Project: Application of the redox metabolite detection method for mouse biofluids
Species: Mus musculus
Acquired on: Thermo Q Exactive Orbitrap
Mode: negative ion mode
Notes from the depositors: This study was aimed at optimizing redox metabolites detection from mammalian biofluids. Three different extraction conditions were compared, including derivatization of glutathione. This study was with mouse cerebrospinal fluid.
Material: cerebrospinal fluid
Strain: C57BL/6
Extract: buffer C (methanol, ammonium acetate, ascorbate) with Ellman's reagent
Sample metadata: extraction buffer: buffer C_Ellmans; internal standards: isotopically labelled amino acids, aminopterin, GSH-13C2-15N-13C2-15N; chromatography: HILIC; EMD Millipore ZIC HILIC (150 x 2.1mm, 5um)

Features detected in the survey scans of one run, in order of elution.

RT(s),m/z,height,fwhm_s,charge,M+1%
324,261.990,6.2e4,6,-,-
324,259.970,6.1e4,7,-,-
324,338.959,5.7e4,3,-,-
324,266.151,5.6e4,6,-,-
324,227.072,5.6e4,6,-,-
324,381.970,5.3e4,3,-,-
324,288.053,5.2e4,4,-,-
324,250.145,5.1e4,4,-,-
324,277.944,5.1e4,3,-,-
325,179.989,9.1e4,28,-,-
325,89.021,9.1e4,16,-,-
325,157.087,8.6e4,19,-,-
325,173.026,8.6e4,10,-,-
325,662.126,6.4e4,13,-,-
325,259.963,5.6e4,6,-,-
325,258.029,5.5e4,4,-,-
325,289.029,3.6e4,7,-,-
327,148.033,6.5e4,6,-,-
328,182.010,9.9e4,24,-,-
328,261.150,9.8e4,16,-,-
328,213.186,6.9e4,15,-,-
328,168.012,5.1e4,16,-,-
328,490.952,3.3e4,4,-,-
330,257.993,5.3e5,4,-,-
330,395.000,4.6e5,4,-,-
330,140.982,4.4e5,7,-,-
330,90.028,4.4e5,44,-,-
330,321.985,3.9e5,4,1,11
330,398.956,3.3e5,4,-,-
330,153.992,3.0e5,7,-,-
330,594.979,3.0e5,4,-,-
330,258.000,2.7e5,4,-,-
330,304.978,2.2e5,3,-,-
330,301.011,1.2e5,3,-,-
330,395.174,1.2e5,6,-,-
330,305.970,1.2e5,4,-,-
330,256.974,1.2e5,2,-,-
330,225.997,1.1e5,3,-,-
330,151.994,1.1e5,7,-,-
330,372.957,1.1e5,21,-,-
330,228.979,1.1e5,3,-,-
330,625.951,1.1e5,13,-,-
330,181.992,1.1e5,10,-,-
330,394.750,1.1e5,6,-,-
330,226.009,8.8e4,4,-,-
330,212.002,8.3e4,21,-,-
330,95.014,7.9e4,6,-,-
330,258.091,7.6e4,4,-,-
330,352.981,7.4e4,10,-,-
330,243.985,7.0e4,4,-,-
330,275.003,6.8e4,4,-,-
330,459.327,6.4e4,10,-,-
330,294.180,5.9e4,6,-,-
330,663.119,5.6e4,4,-,-
330,338.957,4.2e4,6,-,-
331,277.995,1.7e5,4,-,-
331,307.003,1.0e5,5,-,-
331,158.127,8.9e4,18,-,-
331,258.004,8.4e4,4,-,-
331,250.145,8.1e4,5,-,-
331,278.983,8.1e4,4,-,-
331,283.256,5.7e4,4,-,-
331,92.022,4.9e4,7,-,-
331,288.040,4.2e4,4,-,-
331,371.066,3.8e4,6,-,-
331,553.003,3.6e4,6,-,-
333,225.186,4.0e4,3,-,-
333,113.061,3.9e4,6,-,-
333,383.968,3.9e4,16,-,-
334,721.160,6.4e4,6,-,-
334,205.160,5.6e4,10,-,-
334,161.009,5.3e4,18,-,-
334,235.121,4.6e4,10,-,-
334,90.971,4.1e4,6,-,-
336,99.009,2.2e5,65,-,-
336,130.087,1.6e5,25,-,-
336,193.072,9.9e4,16,-,-
336,390.049,4.5e4,6,-,-
337,200.174,7.0e4,22,-,-
337,114.936,6.4e4,9,-,-
337,86.000,4.9e4,9,-,-
337,229.980,4.8e4,4,-,-
337,297.883,4.5e4,10,-,-
337,293.997,4.3e4,6,-,-
339,137.105,4.9e5,28,-,-
339,428.932,3.9e5,3,-,-
339,257.970,3.0e5,4,-,-
339,834.905,2.3e5,73,1,36
339,352.971,2.0e5,3,-,-
339,233.981,1.9e5,3,-,-
339,185.969,1.7e5,6,-,-
339,222.982,1.6e5,4,-,-
339,262.988,1.5e5,3,-,-
339,307.003,1.4e5,7,-,-
339,365.975,1.3e5,3,-,-
339,395.015,1.3e5,6,-,-
339,381.983,1.1e5,3,-,-
339,123.994,1.1e5,9,-,-
339,164.989,1.0e5,6,-,-
339,292.965,1.0e5,4,-,-
339,258.004,9.1e4,3,-,-
339,118.041,8.6e4,9,-,-
339,213.982,8.5e4,16,-,-
339,122.025,8.5e4,10,-,-
339,381.970,8.0e4,6,-,-
339,123.009,7.4e4,18,-,-
339,71.014,7.2e4,16,-,-
339,815.924,6.7e4,13,-,-
339,532.946,6.4e4,10,-,-
339,226.009,6.4e4,7,-,-
339,84.009,6.2e4,16,-,-
339,707.145,5.3e4,7,-,-
339,394.877,5.2e4,6,-,-
339,481.973,4.8e4,3,-,-
339,102.056,4.6e4,6,-,-
339,149.995,4.5e4,6,-,-
339,232.006,4.0e4,6,-,-
339,289.030,3.4e4,4,-,-
339,384.975,3.2e4,10,-,-
339,270.252,3.1e4,3,-,-
340,85.030,3.1e5,69,-,-
340,225.186,4.8e4,3,-,-
342,187.042,5.4e5,39,-,-
342,186.046,1.8e5,24,-,-
342,456.940,1.2e5,33,-,-
342,226.018,7.8e4,10,-,-
342,460.902,7.1e4,9,-,-
342,185.155,6.5e4,27,-,-
342,394.754,5.8e4,6,-,-
342,626.953,4.0e4,3,-,-
342,505.002,3.2e4,4,-,-
342,522.912,3.1e4,7,-,-
343,395.170,5.9e4,6,-,-
343,583.015,4.6e4,7,-,-
343,87.885,4.9e5,6,-,-
343,289.037,4.8e5,4,-,-
343,232.974,4.4e5,3,-,-
343,242.982,4.2e5,3,-,-
343,227.005,4.1e5,3,-,-
343,394.931,3.8e5,4,-,-
343,87.883,3.8e5,6,-,-
343,172.023,2.9e5,6,-,-
343,321.985,2.8e5,4,-,-
343,394.923,2.5e5,7,-,-
343,154.963,2.5e5,6,-,-
343,277.995,1.9e5,3,-,-
343,274.980,1.9e5,4,-,-
343,230.981,1.8e5,3,-,-
343,395.995,1.8e5,7,1,36
343,233.981,1.6e5,7,-,-
343,277.943,1.4e5,3,-,-
343,87.996,1.3e5,7,-,-
343,245.982,1.2e5,6,-,-
343,288.041,1.2e5,4,-,-
343,216.979,1.1e5,6,-,-
343,87.995,1.0e5,7,-,-
343,275.972,1.0e5,4,-,-
343,236.005,1.0e5,4,-,-
343,256.974,9.0e4,6,-,-
343,154.996,8.7e4,9,-,-
343,301.011,8.3e4,4,-,-
343,154.088,8.0e4,18,-,-
343,593.982,7.7e4,6,-,-
343,422.996,7.5e4,16,-,-
343,90.971,6.5e4,22,-,-
344,395.000,4.6e5,4,-,-
344,307.003,1.1e5,6,-,-
344,278.983,7.5e4,5,-,-
344,306.967,6.3e4,6,-,-
344,690.158,4.8e4,6,-,-
346,112.987,9.1e4,12,-,-
346,98.025,6.9e4,34,-,-
346,231.014,4.1e4,4,-,-
347,99.009,3.4e5,4,-,-
347,129.092,1.7e5,229,-,-
347,264.161,1.1e5,40,-,-
347,86.000,7.2e4,7,-,-
347,239.202,4.5e4,3,-,-
347,257.959,3.5e4,10,-,-
349,91.029,9.3e4,9,-,-
349,165.997,8.8e4,19,-,-
349,223.029,6.9e4,5,-,-
350,257.971,1.2e5,4,-,-
350,395.941,1.1e5,6,-,-
350,458.910,8.1e4,7,-,-
350,394.987,6.2e5,9,-,-
350,276.988,5.6e5,5,-,-
350,427.941,4.5e5,4,-,-
350,394.931,3.6e5,4,-,-
350,321.985,2.8e5,3,-,-
350,594.979,2.8e5,4,-,-
350,257.996,2.7e5,4,-,-
350,277.996,1.4e5,4,-,-
350,595.994,1.3e5,6,-,-
350,262.989,1.2e5,4,-,-
350,394.756,1.1e5,3,-,-
350,307.003,1.1e5,3,-,-
350,593.983,1.0e5,4,-,-
350,301.012,8.0e4,4,-,-
350,108.004,7.5e4,6,-,-
